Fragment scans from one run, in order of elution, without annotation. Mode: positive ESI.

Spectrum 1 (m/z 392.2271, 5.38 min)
97.0402 / 13
99.1353 / 25
111.1143 / 13
113.1168 / 30
115.0888 / 12
123.0943 / 14
149.0855 / 13
157.1061 / 26
329.2190 / 14
333.1636 / 13
357.1371 / 34
373.3370 / 23
374.3002 / 100
375.1885 / 94

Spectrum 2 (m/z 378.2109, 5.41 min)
95.1033 / 26
99.0285 / 67
101.1313 / 25
111.1282 / 33
113.1148 / 70
115.1293 / 53
123.1645 / 46
141.1782 / 33
157.1055 / 53
248.1400 / 38
343.0530 / 38
359.4226 / 24
360.3723 / 95
361.2165 / 100

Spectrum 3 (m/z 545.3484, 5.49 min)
315.2457 / 14
345.1205 / 13
371.2464 / 12
415.2474 / 15
457.3766 / 12
485.3312 / 22
487.1530 / 21
499.2924 / 14
510.4734 / 30
515.2772 / 14
527.2485 / 99
528.3663 / 47
536.1217 / 11
545.3416 / 100

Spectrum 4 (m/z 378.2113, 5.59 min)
99.0405 / 57
113.0931 / 37
115.0833 / 53
141.1644 / 27
142.1650 / 13
157.0639 / 54
191.2160 / 12
203.1144 / 11
248.2575 / 36
318.2853 / 25
331.3130 / 12
343.2123 / 18
360.3696 / 100
361.3300 / 53

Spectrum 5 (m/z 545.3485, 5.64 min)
239.0497 / 7
273.2826 / 100
372.2836 / 7
385.6569 / 7
415.3135 / 8
459.7672 / 9
469.4351 / 7
485.4460 / 21
501.4008 / 12
503.2144 / 8
510.3940 / 17
526.5337 / 12
527.3219 / 40
528.4074 / 35

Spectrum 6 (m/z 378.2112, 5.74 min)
101.1012 / 30
109.0861 / 26
111.1281 / 18
113.1325 / 30
115.0908 / 52
137.1376 / 18
141.1406 / 40
157.1762 / 40
248.2132 / 56
318.3025 / 17
343.3107 / 23
359.4101 / 32
360.3354 / 99
361.1763 / 100

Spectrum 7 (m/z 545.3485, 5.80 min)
123.1621 / 22
184.0946 / 49
415.0850 / 25
444.7711 / 24
457.4498 / 22
485.4461 / 23
487.2610 / 19
499.5422 / 16
509.1953 / 41
510.3594 / 45
526.6129 / 46
527.3927 / 100
528.3696 / 84
536.4723 / 41

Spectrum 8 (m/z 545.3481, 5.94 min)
283.2855 / 10
372.3685 / 16
415.4089 / 13
441.1609 / 10
457.3346 / 11
481.5087 / 13
485.2702 / 10
487.4268 / 14
499.5293 / 22
509.4420 / 15
510.3256 / 20
526.4284 / 39
527.4312 / 100
528.3922 / 44

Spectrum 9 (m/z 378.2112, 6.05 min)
97.1207 / 60
99.0361 / 66
111.1129 / 35
113.0659 / 52
115.0909 / 57
123.0236 / 43
157.1443 / 54
248.1755 / 44
318.2746 / 31
322.2924 / 28
343.2989 / 28
359.3650 / 28
360.3848 / 100
361.2731 / 71

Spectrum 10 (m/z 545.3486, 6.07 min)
184.0188 / 7
185.1153 / 8
229.1811 / 10
370.2585 / 9
401.4759 / 9
415.3201 / 20
457.2675 / 8
472.7454 / 7
483.2101 / 10
485.3103 / 19
510.3838 / 11
526.4000 / 100
527.4378 / 92
528.3676 / 43

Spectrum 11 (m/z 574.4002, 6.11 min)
401.3775 / 6
444.2484 / 8
445.2241 / 7
472.4719 / 6
480.9984 / 100
481.9388 / 11
485.5462 / 6
511.3506 / 6
538.6172 / 10
539.4056 / 30
555.5835 / 16
556.4405 / 28
557.3912 / 60
565.0533 / 8

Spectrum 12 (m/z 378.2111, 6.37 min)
97.1100 / 33
99.0506 / 52
111.1192 / 17
113.0299 / 32
115.0962 / 48
123.0713 / 30
141.1471 / 30
157.0981 / 38
248.1943 / 42
332.3336 / 19
343.2419 / 17
359.2916 / 50
360.2627 / 100
361.1628 / 53

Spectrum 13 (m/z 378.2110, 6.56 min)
97.1224 / 41
99.0385 / 70
101.0454 / 27
111.0812 / 32
113.1120 / 24
115.1147 / 29
123.1247 / 26
141.0991 / 24
157.1450 / 39
248.1754 / 23
290.2885 / 16
343.2771 / 17
360.3195 / 100
361.2195 / 68

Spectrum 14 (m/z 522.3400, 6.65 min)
104.1067 / 4
124.9996 / 2
184.0729 / 100
185.0765 / 40
186.0772 / 28
504.3341 / 3
522.3450 / 2

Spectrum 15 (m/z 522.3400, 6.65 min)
124.9695 / 2
184.0978 / 83
185.0518 / 34
186.0832 / 19
502.3859 / 4
503.3922 / 25
504.3659 / 100
505.1064 / 3

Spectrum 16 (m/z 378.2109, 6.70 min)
95.0747 / 18
97.1306 / 36
99.0538 / 38
101.0334 / 21
111.0996 / 20
113.0740 / 28
115.1234 / 36
123.0854 / 22
141.1420 / 25
157.1281 / 22
248.1952 / 19
359.2832 / 39
360.3119 / 100
361.1795 / 59

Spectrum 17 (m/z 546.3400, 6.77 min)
104.1066 / 42
105.1098 / 10
124.9996 / 3
167.9790 / 2
184.0729 / 100
185.0766 / 30
185.9905 / 1
186.0772 / 15
258.1111 / 1
485.2032 / 3
503.2195 / 1
527.3315 / 8
528.3337 / 6
546.3438 / 12

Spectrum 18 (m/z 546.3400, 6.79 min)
184.0969 / 25
185.0886 / 7
186.0803 / 1
485.2572 / 1
527.3975 / 100
528.3522 / 32
529.4050 / 5

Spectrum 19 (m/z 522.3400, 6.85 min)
184.1333 / 27
185.1030 / 8
186.1097 / 2
502.7587 / 4
503.4471 / 100
504.3716 / 42
504.9904 / 1

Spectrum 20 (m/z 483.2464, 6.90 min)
104.1066 / 39
105.1098 / 1
124.9995 / 1
146.9815 / 20
184.0730 / 100
185.0766 / 4
258.1095 / 2
299.2574 / 3
337.2733 / 10
405.2395 / 2
439.2214 / 3
464.3127 / 12
465.3167 / 2
483.2475 / 87

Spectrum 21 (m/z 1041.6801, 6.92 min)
104.1066 / 62
105.1098 / 9
124.9997 / 2
184.0730 / 100
185.0766 / 18
186.0773 / 5
258.1096 / 3
337.2740 / 1
502.3282 / 7
503.3317 / 10
504.3351 / 5
520.3389 / 35
521.3422 / 50
522.3442 / 29

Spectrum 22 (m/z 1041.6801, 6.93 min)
502.4134 / 12
503.4138 / 15
504.3893 / 5
520.4210 / 76
521.4055 / 100
522.3934 / 41
534.4485 / 6
535.4247 / 6
536.4235 / 3
623.5180 / 24
624.5174 / 40
625.4991 / 21
982.7749 / 2
1023.7877 / 1

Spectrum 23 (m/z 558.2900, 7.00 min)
283.2560 / 4
371.2178 / 25
372.2622 / 38
373.2203 / 9
497.1624 / 6
499.2966 / 100
500.3492 / 3
502.3468 / 8
521.4830 / 6
523.3229 / 8
539.5206 / 24
540.4946 / 56
541.4101 / 34
549.7562 / 8

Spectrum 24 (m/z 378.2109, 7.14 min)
97.1237 / 22
99.0398 / 36
101.0802 / 22
111.0731 / 22
113.0615 / 34
115.0598 / 36
123.1339 / 25
141.0653 / 22
157.1343 / 31
248.0838 / 20
318.2728 / 19
359.3269 / 20
360.2990 / 100
361.1982 / 64

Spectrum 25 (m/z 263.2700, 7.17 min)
104.9919 / 13
109.1006 / 4
121.1008 / 3
123.0799 / 4
123.1165 / 4
132.1379 / 100
135.1166 / 3
137.0957 / 4
203.1062 / 4
217.1584 / 4
245.1164 / 5
245.1526 / 10
245.1892 / 4
245.2257 / 9

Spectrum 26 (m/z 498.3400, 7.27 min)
104.1066 / 6
105.1099 / 2
184.0729 / 100
185.0765 / 41
186.0773 / 28
480.3353 / 3
498.3453 / 8

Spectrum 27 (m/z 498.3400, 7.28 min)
104.1372 / 2
125.0625 / 1
184.0494 / 95
185.0797 / 32
186.1652 / 14
441.2079 / 2
478.4407 / 3
479.4131 / 100
480.3804 / 65

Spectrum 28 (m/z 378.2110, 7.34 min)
96.9905 / 42
99.0417 / 58
111.1513 / 25
113.0912 / 41
115.0394 / 46
123.1370 / 29
141.1104 / 30
157.1630 / 32
248.1715 / 40
318.0688 / 22
343.2863 / 21
359.2431 / 29
360.3127 / 100
361.1948 / 67

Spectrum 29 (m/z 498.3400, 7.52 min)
104.1065 / 39
105.1098 / 11
124.9996 / 1
184.0728 / 100
185.0764 / 35
186.0771 / 16
258.1086 / 1
314.2760 / 2
479.3311 / 6
480.3341 / 6
498.3440 / 14

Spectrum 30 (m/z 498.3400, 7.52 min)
184.1464 / 28
185.1101 / 9
186.1049 / 1
479.4124 / 100
480.2398 / 20

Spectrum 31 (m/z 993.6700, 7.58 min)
104.1066 / 65
105.1098 / 12
124.9995 / 2
184.0730 / 100
185.0766 / 19
186.0773 / 6
258.1096 / 3
313.2740 / 2
478.3284 / 9
479.3314 / 12
480.3341 / 8
496.3391 / 50
497.3423 / 74
498.3444 / 50

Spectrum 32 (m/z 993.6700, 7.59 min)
478.3942 / 12
479.3957 / 15
480.3910 / 7
496.4822 / 84
497.4202 / 100
498.3875 / 48
510.4482 / 5
511.4145 / 8
512.4263 / 4
599.5287 / 26
600.5208 / 47
601.5135 / 25
934.7748 / 2
975.9449 / 1

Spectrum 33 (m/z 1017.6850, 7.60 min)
104.1066 / 16
124.9995 / 2
184.0728 / 100
258.1093 / 1
478.3282 / 5
496.3388 / 27
504.3435 / 1
522.3543 / 7

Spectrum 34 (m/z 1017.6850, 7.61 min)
478.3804 / 17
496.3627 / 95
497.0002 / 2
504.3816 / 11
510.4115 / 8
519.3995 / 1
520.3806 / 1
522.3396 / 100
523.0034 / 2
536.3589 / 6
625.4821 / 46
679.4163 / 8
958.7463 / 3
999.6715 / 1

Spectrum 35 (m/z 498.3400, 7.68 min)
104.1065 / 44
105.1098 / 13
106.1109 / 2
184.0729 / 100
185.0765 / 35
186.0772 / 25
258.1100 / 1
314.2762 / 2
315.2803 / 1
479.3311 / 3
480.3333 / 9
498.3442 / 23

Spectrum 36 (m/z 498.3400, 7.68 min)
104.0878 / 9
105.0925 / 3
184.0538 / 33
185.0603 / 13
186.0375 / 4
478.4139 / 4
479.3691 / 100
480.3557 / 69

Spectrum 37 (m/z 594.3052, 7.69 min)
184.0175 / 18
431.2628 / 4
435.3406 / 3
464.3357 / 4
475.2525 / 10
478.1555 / 12
479.2106 / 3
534.2859 / 100
535.2831 / 28
557.4881 / 10
558.5722 / 7
575.5015 / 40
576.5093 / 38
577.4705 / 7

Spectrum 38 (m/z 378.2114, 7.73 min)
97.0704 / 42
101.0435 / 29
113.1211 / 36
115.0830 / 38
123.1580 / 30
141.1608 / 19
157.0667 / 33
195.1242 / 20
248.2644 / 48
318.3033 / 26
343.3344 / 18
359.3977 / 16
360.3271 / 100
361.2352 / 48

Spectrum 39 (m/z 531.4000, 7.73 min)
104.1065 / 45
105.1098 / 11
106.1104 / 1
184.0728 / 100
185.0764 / 33
186.0771 / 16
258.1089 / 2
259.1140 / 1
347.3349 / 1
512.3904 / 13
513.3934 / 10
531.4005 / 39

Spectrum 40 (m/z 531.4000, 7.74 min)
184.0938 / 22
185.0492 / 6
186.0316 / 1
512.4047 / 100
513.3489 / 21

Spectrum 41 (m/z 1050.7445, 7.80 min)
104.1066 / 59
124.9995 / 2
184.0729 / 100
185.0766 / 2
258.1097 / 3
339.2890 / 2
346.3327 / 2
504.3437 / 10
511.3872 / 10
522.3545 / 53
523.3572 / 5
528.3916 / 1
529.3976 / 53
530.4007 / 4

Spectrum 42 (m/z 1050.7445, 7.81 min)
504.4498 / 16
511.4619 / 16
522.4450 / 100
523.4194 / 3
528.8099 / 8
529.4937 / 99
536.4577 / 9
543.5297 / 7
625.5416 / 36
626.5751 / 1
631.9141 / 3
632.6125 / 36
991.8854 / 2
1032.8929 / 2

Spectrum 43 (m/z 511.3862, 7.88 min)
184.0645 / 9
381.2179 / 3
451.4074 / 8
452.3714 / 100
453.3662 / 3
492.3806 / 10
493.3959 / 14
494.4452 / 4
502.8731 / 3

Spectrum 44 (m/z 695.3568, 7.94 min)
365.2937 / 9
376.9301 / 9
381.3327 / 9
391.4536 / 10
451.3829 / 10
525.2968 / 10
565.3416 / 20
607.5772 / 20
635.5430 / 26
637.5665 / 22
676.4758 / 15
677.4752 / 39
678.4515 / 40
686.6825 / 100

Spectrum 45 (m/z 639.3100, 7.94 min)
337.0230 / 4
338.0262 / 3
393.0848 / 6
394.0885 / 9
395.0904 / 7
470.1181 / 3
471.1232 / 3
525.1804 / 4
526.1822 / 20
527.1850 / 31
581.2420 / 4
582.2442 / 42
583.2474 / 100
639.3099 / 17

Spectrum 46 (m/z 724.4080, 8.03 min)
534.3191 / 20
594.4404 / 26
603.3493 / 20
636.4738 / 30
663.1711 / 64
664.3311 / 62
665.4130 / 44
666.6295 / 36
668.3846 / 26
679.3837 / 21
689.5721 / 37
705.7630 / 51
706.6626 / 100
707.5594 / 81

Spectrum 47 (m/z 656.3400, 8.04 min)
526.3164 / 1
596.3704 / 1
600.3209 / 3
621.5836 / 1
637.7465 / 1
638.7479 / 11
639.4064 / 100

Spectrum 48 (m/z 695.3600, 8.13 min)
184.0990 / 89
307.2985 / 18
337.2319 / 15
351.1928 / 15
423.1978 / 14
451.2434 / 26
565.3279 / 46
607.4662 / 18
621.5442 / 15
635.3703 / 38
637.4435 / 42
676.5953 / 24
677.4982 / 100
678.4260 / 48

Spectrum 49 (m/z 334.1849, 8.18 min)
97.1300 / 26
99.0809 / 18
101.1329 / 26
113.1449 / 20
115.1004 / 17
149.1420 / 18
157.0864 / 18
167.1703 / 13
169.1894 / 31
171.1422 / 30
215.2225 / 15
299.1440 / 21
316.3254 / 57
317.2275 / 100

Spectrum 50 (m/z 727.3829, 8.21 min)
192.0549 / 3
313.1185 / 4
369.1814 / 31
397.6747 / 3
419.1815 / 3
465.6541 / 3
516.2760 / 3
552.5406 / 3
557.2050 / 19
613.2672 / 83
644.7177 / 3
656.8815 / 4
669.3297 / 100
727.3783 / 5

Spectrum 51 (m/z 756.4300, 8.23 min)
133.0855 / 5
177.1118 / 2
184.0738 / 4
186.9540 / 2
274.2031 / 2
369.1820 / 14
403.4633 / 2
557.2054 / 9
584.2888 / 2
613.2670 / 45
656.8643 / 3
669.3293 / 100
670.3365 / 9
756.4321 / 14

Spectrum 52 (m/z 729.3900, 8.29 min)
640.7480 / 1
669.4310 / 9
670.4217 / 64
671.4218 / 100
710.7161 / 1
711.5537 / 4
712.7752 / 1

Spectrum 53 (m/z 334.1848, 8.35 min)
101.0291 / 30
109.0597 / 29
111.1047 / 17
113.1360 / 22
115.1023 / 28
149.0761 / 23
157.0729 / 25
167.0889 / 31
169.1242 / 25
171.1622 / 32
215.2662 / 17
299.1526 / 19
316.2228 / 72
317.1985 / 100

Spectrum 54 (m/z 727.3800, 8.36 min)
113.0968 / 2
133.0555 / 2
178.0110 / 3
234.2285 / 2
359.0457 / 3
369.1794 / 9
395.1997 / 3
450.0154 / 3
525.3694 / 2
569.9524 / 2
613.2676 / 27
669.3291 / 100
719.0372 / 3
727.3819 / 38

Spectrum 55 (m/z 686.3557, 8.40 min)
184.0811 / 9
429.2673 / 4
431.1592 / 5
468.1947 / 4
556.4274 / 5
598.3387 / 4
625.5509 / 7
626.5316 / 9
627.4324 / 6
628.4371 / 10
633.4296 / 4
651.4653 / 18
668.3510 / 20
669.4946 / 100

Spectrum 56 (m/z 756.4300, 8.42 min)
525.2705 / 22
626.4391 / 26
635.4148 / 30
667.9850 / 22
669.4678 / 98
696.4622 / 58
698.5637 / 39
712.4785 / 34
721.3878 / 93
724.5285 / 30
737.8151 / 26
738.5671 / 69
739.6118 / 100
747.5134 / 57

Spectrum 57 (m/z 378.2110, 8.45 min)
97.0863 / 31
99.1131 / 49
101.1097 / 26
113.0253 / 30
115.1523 / 50
123.0782 / 26
151.1574 / 41
157.0721 / 39
195.1740 / 32
248.1549 / 29
318.0421 / 40
319.1830 / 33
360.2990 / 100
361.2031 / 85

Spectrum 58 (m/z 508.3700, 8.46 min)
104.0681 / 100
184.0099 / 14
377.3215 / 4
419.3955 / 4
431.3343 / 7
445.3832 / 4
447.2858 / 7
448.3331 / 6
449.4020 / 12
450.2420 / 4
472.3678 / 5
489.3680 / 20
490.4011 / 47
491.2877 / 10

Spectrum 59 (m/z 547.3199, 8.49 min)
405.4438 / 5
415.2605 / 5
417.3822 / 12
433.4300 / 11
459.3838 / 8
487.4818 / 25
488.3514 / 6
489.4106 / 12
503.4346 / 5
511.3794 / 14
512.4032 / 8
528.5185 / 23
529.5113 / 100
530.4890 / 29

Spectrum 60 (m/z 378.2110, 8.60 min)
99.0997 / 66
101.1236 / 24
110.9694 / 50
113.0743 / 38
115.1508 / 55
123.1469 / 48
157.1680 / 41
248.1824 / 28
318.2117 / 41
319.2375 / 20
343.1718 / 20
359.3293 / 35
360.3703 / 100
361.3210 / 82

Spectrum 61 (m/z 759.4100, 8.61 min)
123.0417 / 2
181.0831 / 2
184.0729 / 14
195.0984 / 2
241.0621 / 7
245.0931 / 10
283.2622 / 5
284.2663 / 3
299.0633 / 2
301.1574 / 3
371.1965 / 5
401.2075 / 100
645.2880 / 2
701.3564 / 40

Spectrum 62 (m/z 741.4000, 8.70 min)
123.0412 / 14
133.0856 / 24
137.0568 / 10
184.0731 / 14
195.0988 / 9
209.0783 / 8
219.1739 / 14
267.1196 / 9
309.2778 / 100
310.2810 / 81
369.1812 / 12
522.3364 / 13
627.2839 / 29
683.3453 / 73

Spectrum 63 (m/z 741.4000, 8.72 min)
309.2716 / 29
310.2457 / 12
397.1936 / 4
497.3687 / 5
521.3958 / 8
522.4429 / 10
523.2987 / 9
611.4163 / 14
653.4266 / 6
681.6136 / 7
683.4117 / 100
722.6604 / 8
723.6072 / 69
724.6503 / 50

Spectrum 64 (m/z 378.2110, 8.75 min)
97.0308 / 48
99.1221 / 44
101.0090 / 28
113.0915 / 37
115.1113 / 46
123.0993 / 27
141.1218 / 27
157.1229 / 35
248.1028 / 36
318.3907 / 25
343.1296 / 27
359.2634 / 19
360.3513 / 91
361.2634 / 100

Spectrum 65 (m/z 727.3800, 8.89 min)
351.2964 / 26
367.2880 / 26
397.2478 / 27
409.2933 / 26
483.2661 / 25
539.4488 / 26
581.4699 / 29
597.4799 / 82
639.4245 / 34
667.5478 / 84
668.5880 / 25
669.5793 / 88
709.6046 / 100
710.6121 / 27

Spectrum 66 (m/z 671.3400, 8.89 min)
181.0257 / 29
283.1090 / 12
313.1193 / 29
314.1229 / 25
369.1818 / 67
370.1853 / 94
371.1877 / 19
557.2054 / 18
558.2084 / 59
559.2107 / 19
613.2668 / 13
614.2707 / 100
615.2745 / 35
671.3314 / 16

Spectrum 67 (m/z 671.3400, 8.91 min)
369.2691 / 5
370.2365 / 6
371.2344 / 2
557.2988 / 2
558.3173 / 7
559.3193 / 3
575.4673 / 3
593.4183 / 6
613.7803 / 24
614.4625 / 100
615.3001 / 48
621.3979 / 2
639.4172 / 3
653.4710 / 5

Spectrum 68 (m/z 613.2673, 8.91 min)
181.0257 / 7
189.0308 / 4
227.0464 / 5
245.0933 / 9
257.0567 / 2
283.1089 / 13
297.1245 / 3
313.1191 / 100
327.1349 / 3
369.1816 / 28
501.1427 / 9
557.2053 / 84
558.2059 / 3
613.2675 / 38

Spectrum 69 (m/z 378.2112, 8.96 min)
99.1366 / 47
101.1210 / 27
111.1351 / 29
113.0682 / 33
115.0512 / 35
123.0576 / 23
141.1392 / 31
157.1746 / 46
248.2086 / 30
318.2654 / 27
342.4140 / 18
359.3233 / 28
360.2589 / 100
361.1793 / 91

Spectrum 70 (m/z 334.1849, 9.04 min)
97.1197 / 28
111.1352 / 10
113.0367 / 15
115.1431 / 28
131.0889 / 10
149.1613 / 20
167.0570 / 12
169.1867 / 23
171.1642 / 17
215.1914 / 9
274.1714 / 14
299.1632 / 10
316.3191 / 63
317.3173 / 100

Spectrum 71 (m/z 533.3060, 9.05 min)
403.1928 / 11
419.3936 / 6
433.3908 / 6
445.4130 / 10
457.3111 / 6
473.4081 / 17
475.2041 / 16
483.4279 / 6
497.4984 / 19
498.4389 / 8
501.4563 / 9
515.3854 / 100
516.3124 / 18
524.8228 / 19

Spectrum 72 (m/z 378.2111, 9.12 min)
96.9985 / 42
99.1172 / 37
101.1172 / 28
111.0844 / 25
113.1158 / 40
115.1004 / 30
123.0943 / 21
141.1485 / 33
157.1011 / 35
248.1776 / 31
343.2221 / 28
359.3490 / 26
360.2196 / 100
361.1735 / 84

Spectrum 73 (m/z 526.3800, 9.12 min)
104.1066 / 40
105.1098 / 11
184.0729 / 100
185.0766 / 30
186.0772 / 15
258.1085 / 1
343.3092 / 1
448.2893 / 1
507.3629 / 14
508.3651 / 13
526.3757 / 35

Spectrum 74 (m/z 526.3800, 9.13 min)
184.1729 / 29
185.0942 / 9
186.1478 / 1
507.4637 / 100
508.2633 / 27

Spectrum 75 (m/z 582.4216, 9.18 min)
283.2543 / 23
283.9212 / 2
452.2953 / 1
522.3360 / 1
523.3548 / 1
524.4293 / 78
525.3291 / 1
526.3705 / 4
546.5396 / 1
547.4172 / 2
552.3666 / 2
563.8297 / 3
564.6432 / 12
565.4579 / 100

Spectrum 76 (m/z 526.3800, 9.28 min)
104.1065 / 43
105.1098 / 12
106.1100 / 2
158.0259 / 1
184.0728 / 100
185.0764 / 40
186.0772 / 25
256.7592 / 1
274.3155 / 1
343.3077 / 1
414.9174 / 1
438.5275 / 1
508.3639 / 11
526.3764 / 30

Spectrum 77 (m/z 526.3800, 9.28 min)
184.0714 / 30
185.0764 / 11
186.0464 / 5
506.4486 / 4
507.4461 / 77
508.4012 / 100
509.2716 / 5
526.3862 / 3

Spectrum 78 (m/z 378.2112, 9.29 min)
97.1184 / 37
99.1092 / 52
101.0236 / 26
111.1038 / 29
113.0922 / 36
115.0109 / 35
123.1596 / 31
141.0929 / 27
157.0573 / 48
248.1458 / 26
343.2124 / 21
359.3155 / 40
360.2843 / 100
361.2675 / 78

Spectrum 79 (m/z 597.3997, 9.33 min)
203.1408 / 3
219.1714 / 100
219.7845 / 3
467.3159 / 1
524.1381 / 6
578.7180 / 3
579.7043 / 9
580.4373 / 13

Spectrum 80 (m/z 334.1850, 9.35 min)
97.1280 / 26
101.1260 / 23
113.1452 / 27
115.1404 / 16
131.1414 / 10
141.1776 / 13
149.1076 / 20
169.1763 / 23
171.0751 / 39
204.2584 / 12
274.2068 / 13
299.2221 / 10
316.2442 / 67
317.1382 / 100

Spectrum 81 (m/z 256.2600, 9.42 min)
137.1632 / 18
192.1555 / 3
195.2490 / 6
196.1277 / 26
197.1378 / 5
198.2503 / 4
210.1854 / 9
212.2005 / 2
214.1971 / 5
214.9254 / 3
220.2590 / 11
221.0987 / 4
238.1803 / 70
239.1598 / 100

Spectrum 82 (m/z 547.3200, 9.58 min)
309.3592 / 12
417.3271 / 21
459.3843 / 16
471.2557 / 8
473.1473 / 8
485.3788 / 7
487.2983 / 47
488.3562 / 12
489.3401 / 18
503.4501 / 9
511.6119 / 11
528.4901 / 37
529.4082 / 100
530.3455 / 43

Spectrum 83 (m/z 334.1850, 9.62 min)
97.1285 / 33
99.1240 / 18
101.0582 / 28
109.0619 / 18
113.1001 / 24
149.1930 / 17
157.0957 / 25
169.0443 / 31
171.0303 / 24
215.1797 / 20
274.2184 / 22
299.1446 / 21
316.2742 / 56
317.1789 / 100

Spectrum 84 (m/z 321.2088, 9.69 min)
109.1007 / 1
121.1005 / 1
123.0802 / 1
123.1167 / 1
137.0960 / 1
149.1324 / 1
233.1147 / 1
233.1507 / 1
261.1095 / 1
275.1635 / 1
303.1593 / 1
303.1935 / 1
321.2089 / 100

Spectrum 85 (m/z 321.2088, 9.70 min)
109.1201 / 6
123.0861 / 8
191.0624 / 6
193.0437 / 6
209.1014 / 6
233.1674 / 14
259.1967 / 6
261.0906 / 20
263.1559 / 11
275.1720 / 14
279.2247 / 10
285.2611 / 12
303.2512 / 100
304.2040 / 11

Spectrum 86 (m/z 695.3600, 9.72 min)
435.2754 / 34
439.2919 / 24
451.3778 / 21
479.2325 / 21
507.3271 / 23
521.4465 / 21
565.4109 / 74
607.5209 / 30
634.6799 / 22
635.4313 / 81
637.5301 / 53
676.5901 / 26
677.4772 / 100
678.5956 / 27

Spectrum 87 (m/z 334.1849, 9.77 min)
97.1149 / 27
99.1320 / 16
101.1180 / 25
111.1431 / 17
113.1551 / 21
123.0680 / 15
149.0952 / 18
167.2011 / 16
169.0647 / 29
171.1815 / 28
215.1870 / 16
299.2466 / 26
316.1625 / 67
317.2272 / 100

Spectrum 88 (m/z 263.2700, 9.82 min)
95.0851 / 3
104.9919 / 12
109.1008 / 4
123.0803 / 3
123.1165 / 3
132.1380 / 100
137.0960 / 3
203.1065 / 3
217.1214 / 2
217.1579 / 3
245.1161 / 4
245.1527 / 8
245.1892 / 3
245.2259 / 12

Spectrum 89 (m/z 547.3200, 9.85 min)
403.0731 / 5
415.3121 / 4
417.2833 / 15
447.2799 / 5
459.5012 / 8
487.3140 / 31
489.3861 / 9
501.4130 / 6
503.4323 / 8
511.3630 / 9
512.3182 / 7
528.6121 / 23
529.4863 / 100
530.4210 / 42

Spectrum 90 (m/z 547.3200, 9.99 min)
309.3836 / 7
357.2244 / 6
417.2888 / 16
427.2816 / 6
447.1422 / 6
459.4158 / 9
487.3048 / 23
489.3524 / 15
503.4351 / 6
511.2618 / 11
512.3265 / 13
528.4592 / 37
529.4736 / 100
530.3444 / 34

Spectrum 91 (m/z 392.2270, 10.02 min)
99.1279 / 33
113.0329 / 32
149.0291 / 36
150.1392 / 15
157.1521 / 25
262.2020 / 15
279.2580 / 21
280.1601 / 29
333.3111 / 14
356.3604 / 17
357.2862 / 28
373.3869 / 32
374.3596 / 98
375.2581 / 100

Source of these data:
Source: Homo sapiens
Instrument: LTQ Velos ETD
Run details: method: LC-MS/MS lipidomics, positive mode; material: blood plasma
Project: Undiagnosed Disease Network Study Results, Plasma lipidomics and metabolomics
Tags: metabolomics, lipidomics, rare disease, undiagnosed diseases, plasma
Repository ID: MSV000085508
